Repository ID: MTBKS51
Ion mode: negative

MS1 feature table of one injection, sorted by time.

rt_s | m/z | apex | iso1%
582 | 118.990 | 1.4e1 | -
582 | 127.873 | 4.1e0 | -
583 | 118.931 | 1.1e1 | -
583 | 235.926 | 9.1e0 | -
584 | 178.977 | 1.2e1 | -
584 | 265.829 | 5.1e0 | -
584 | 173.932 | 8.1e0 | -
585 | 102.949 | 3.4e1 | -
586 | 272.785 | 1.9e1 | -
586 | 134.986 | 1.2e1 | -
586 | 155.880 | 4.7e0 | -
586 | 352.852 | 9.1e0 | -
586 | 109.941 | 6.1e0 | -
586 | 170.879 | 3.0e0 | -
587 | 146.940 | 2.3e1 | -
588 | 218.871 | 1.3e1 | -
588 | 134.896 | 1.2e1 | -
588 | 235.936 | 5.1e0 | -
589 | 101.934 | 1.6e1 | -
589 | 112.987 | 1.0e1 | -
589 | 126.939 | 6.1e0 | -
589 | 143.985 | 5.1e0 | -
589 | 162.903 | 4.1e0 | -
590 | 249.184 | 1.4e1 | -
591 | 531.285 | 2.1e1 | -
591 | 172.868 | 1.0e1 | -
591 | 101.942 | 1.4e1 | -
591 | 125.871 | 4.1e0 | -
592 | 105.937 | 4.8e0 | -
593 | 154.935 | 6.1e0 | -
593 | 134.993 | 1.2e1 | -
594 | 152.907 | 5.1e0 | -
594 | 103.921 | 2.2e1 | -
594 | 129.935 | 6.1e0 | -
594 | 836.490 | 3.0e0 | -
595 | 102.948 | 3.1e1 | -
595 | 198.866 | 6.1e0 | -
595 | 156.892 | 3.0e0 | -
596 | 125.930 | 3.1e1 | -
596 | 114.935 | 2.1e1 | -
